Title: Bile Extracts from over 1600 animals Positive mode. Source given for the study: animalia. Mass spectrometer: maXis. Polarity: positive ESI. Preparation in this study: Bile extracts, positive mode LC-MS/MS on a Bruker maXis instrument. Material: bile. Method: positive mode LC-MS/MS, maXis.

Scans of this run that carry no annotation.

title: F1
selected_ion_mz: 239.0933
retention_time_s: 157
mz: [107.0517,109.0661,115.0528,117.0737,119.0674,119.0879,134.0628,135.0842,137.0622,147.0287,147.0836,165.0532,175.0764,193.0811]
ab: [8,6,7,6,7,27,7,6,10,7,100,11,23,9]

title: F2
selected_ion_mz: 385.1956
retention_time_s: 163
mz: [130.0512,133.1040,135.0824,136.0858,143.0867,147.0825,161.0982,162.1007,163.0763,169.9819,177.0903,180.0922,189.0915,206.1152]
ab: [6,13,31,10,6,12,32,7,100,6,7,8,41,8]

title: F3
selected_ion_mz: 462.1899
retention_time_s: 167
mz: [107.0859,121.1065,135.1233,163.1127,164.1189,182.0440,190.1257,191.1079,192.1070,208.0324,208.1331,236.0713,237.0640,273.1613]
ab: [4,5,12,41,10,6,4,100,11,9,22,5,12,6]

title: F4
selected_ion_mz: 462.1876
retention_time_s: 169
mz: [135.1169,145.1041,163.1136,164.1182,182.0533,191.1071,192.0597,192.1100,208.1320,236.0742,237.0457,237.0673,273.1654,299.0816]
ab: [19,4,58,8,4,100,5,13,27,4,6,12,6,4]

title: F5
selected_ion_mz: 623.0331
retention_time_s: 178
mz: [289.9403,331.9530,351.9615,393.9705,413.9755,415.9735,455.9884,457.9814,475.9932,477.9893,540.0054,541.0077,558.0168,623.0320]
ab: [8,12,9,26,18,18,20,7,25,41,100,15,33,97]

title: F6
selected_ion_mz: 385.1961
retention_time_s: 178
mz: [107.0940,130.0551,133.1060,135.0528,135.0849,137.0959,147.0827,161.0995,163.0778,164.0821,189.0928,190.0958,206.1193,221.1112]
ab: [13,9,18,7,32,7,12,24,100,13,37,9,12,7]

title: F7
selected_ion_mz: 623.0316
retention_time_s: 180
mz: [290.9255,331.9522,351.9592,393.9701,413.9760,415.9719,455.9848,457.9820,475.9927,477.9863,540.0062,541.0073,558.0195,623.0330]
ab: [7,13,9,23,14,16,20,8,21,38,100,12,34,95]

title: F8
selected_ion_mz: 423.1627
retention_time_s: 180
mz: [133.0696,135.1143,161.1283,162.1377,189.1344,199.0219,217.0345,229.1207,247.1300,248.1342,249.1138,249.1449,283.0804,289.1482]
ab: [4,7,14,5,9,6,5,18,100,12,6,28,5,4]

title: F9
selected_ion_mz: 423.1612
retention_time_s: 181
mz: [133.0656,135.1211,161.1319,162.1402,189.1295,199.0227,217.0341,229.1234,247.1315,248.1343,249.1472,250.1399,288.1510,423.1569]
ab: [7,18,9,5,12,6,6,15,100,11,43,5,4,6]

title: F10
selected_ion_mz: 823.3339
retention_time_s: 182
mz: [175.1192,217.0274,229.1145,237.0466,247.1342,248.1375,249.1403,250.1375,377.1715,421.1719,423.1614,424.1339,424.1660,425.1694]
ab: [26,6,15,4,100,9,40,11,4,5,59,4,15,25]

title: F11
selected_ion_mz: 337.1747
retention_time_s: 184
mz: [107.0924,119.0897,121.1055,135.0813,135.1202,145.1054,151.0726,163.0863,163.1149,181.0871,191.1068,192.1104,193.0879,318.1182]
ab: [13,12,24,9,81,20,15,20,96,11,100,16,20,12]

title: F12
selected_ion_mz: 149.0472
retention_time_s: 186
mz: [119.0689,133.0165]
ab: [33,100]

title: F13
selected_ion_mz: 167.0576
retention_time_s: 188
mz: [108.0684,135.0464,151.0274,152.0294,156.9989,167.0609]
ab: [62,54,100,98,93,96]

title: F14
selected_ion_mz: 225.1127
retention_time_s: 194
mz: [103.0629,108.0451,115.0661,117.0678,119.0879,120.0865,123.0813,138.1061,147.0816,148.0891,150.1118,163.0817,193.0865,194.1033]
ab: [7,7,7,13,100,13,7,8,57,24,10,8,13,8]

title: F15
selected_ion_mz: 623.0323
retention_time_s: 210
mz: [289.9428,331.9494,351.9620,391.9772,393.9678,413.9777,415.9727,455.9872,475.9942,477.9908,540.0062,541.0087,558.0186,623.0319]
ab: [7,12,10,7,29,17,17,22,29,42,100,12,40,99]

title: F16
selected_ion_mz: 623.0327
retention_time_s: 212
mz: [125.9940,331.9536,351.9607,393.9695,413.9781,415.9701,455.9885,457.9809,475.9948,477.9898,540.0054,541.0091,558.0165,623.0336]
ab: [6,16,10,22,16,15,24,7,24,42,100,13,36,95]

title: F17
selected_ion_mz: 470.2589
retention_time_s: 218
mz: [107.0526,121.0679,147.0722,147.0838,159.0874,161.1002,173.0961,175.1160,187.1116,201.1293,215.1424,243.1752,299.2327,317.2483]
ab: [59,13,18,19,25,100,17,11,34,23,20,43,12,21]

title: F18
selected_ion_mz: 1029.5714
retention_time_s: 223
mz: [196.0290,337.2511,462.2656,463.2694,464.2668,480.2758,481.2793,482.2775,498.2867,499.2896,500.2869,514.2819,516.2964,517.3008]
ab: [3,13,100,26,6,73,19,4,65,17,4,5,35,8]

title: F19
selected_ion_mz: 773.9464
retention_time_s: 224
mz: [196.0282,208.0649,337.2505,462.2654,463.2691,464.2681,480.2758,481.2791,482.2754,498.2864,499.2897,500.2880,516.2960,517.3002]
ab: [9,8,16,93,27,8,100,28,9,85,26,8,42,13]

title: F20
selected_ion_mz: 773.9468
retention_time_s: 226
mz: [196.0290,208.0651,337.2515,462.2650,463.2684,464.2654,480.2752,481.2795,482.2766,498.2860,499.2905,500.2876,516.2969,517.3005]
ab: [8,9,16,89,26,8,100,29,9,88,26,8,42,12]

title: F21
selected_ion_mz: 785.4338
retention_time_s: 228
mz: [196.0284,208.0646,337.2510,462.2649,463.2677,464.2669,480.2748,481.2779,482.2784,498.2863,499.2907,500.2915,516.2964,538.2800]
ab: [11,15,24,100,35,10,98,29,8,70,22,8,20,19]

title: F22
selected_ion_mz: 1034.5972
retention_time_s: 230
mz: [196.0285,208.0650,337.2509,462.2651,463.2691,464.2665,480.2756,481.2789,482.2775,498.2864,499.2903,500.2880,516.2973,517.2999]
ab: [7,6,13,84,27,8,100,31,10,100,30,10,56,17]

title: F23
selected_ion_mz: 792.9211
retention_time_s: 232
mz: [196.0284,208.0650,337.2517,338.2538,462.2654,463.2677,464.2680,480.2750,481.2778,482.2762,498.2868,499.2935,516.2936,517.2966]
ab: [13,14,21,8,100,31,8,94,28,7,66,20,15,8]

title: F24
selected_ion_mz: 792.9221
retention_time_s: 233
mz: [196.0305,208.0652,285.2565,337.2509,462.2646,463.2703,480.2762,481.2774,482.2773,498.2862,499.2949,500.2112,500.2914,516.2978]
ab: [10,15,9,23,100,32,90,29,10,75,21,10,9,20]

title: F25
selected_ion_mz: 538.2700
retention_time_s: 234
mz: [148.0066,196.0293,269.9945,337.2499,462.2684,463.2706,484.2352,502.2476,518.2239,519.2265,520.2571,521.2614,536.2368,538.2662]
ab: [17,13,16,15,28,13,17,16,51,22,60,25,42,100]

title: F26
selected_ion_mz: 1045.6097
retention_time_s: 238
mz: [462.2657,463.2686,464.2751,480.2762,481.2797,494.2913,495.2959,496.2913,498.2870,499.2895,512.3020,513.3061,516.2967,530.3134]
ab: [33,10,6,39,12,100,33,9,37,10,19,7,15,9]

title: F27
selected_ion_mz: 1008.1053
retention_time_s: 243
mz: [462.2668,464.2809,465.2853,466.2806,480.2768,482.2927,483.2974,498.2888,499.2907,500.3023,516.2980,517.3028,522.2842,999.6030]
ab: [7,100,34,15,18,46,14,32,11,19,35,11,12,9]

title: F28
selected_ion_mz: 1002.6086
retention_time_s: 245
mz: [339.2671,464.2813,465.2847,466.2823,482.2917,483.2945,500.3023]
ab: [3,100,38,11,18,5,4]

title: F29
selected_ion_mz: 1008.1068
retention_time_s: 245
mz: [462.2657,464.2812,465.2840,466.2822,480.2782,482.2912,483.2949,498.2878,499.2895,500.3014,516.2971,517.3020,522.2863,999.6037]
ab: [7,100,32,14,16,42,15,27,9,18,31,10,14,8]

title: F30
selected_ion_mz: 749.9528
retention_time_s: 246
mz: [201.1655,339.2665,464.2808,465.2852,466.2827,482.2918,483.2968,500.3044]
ab: [2,3,100,29,9,11,4,2]
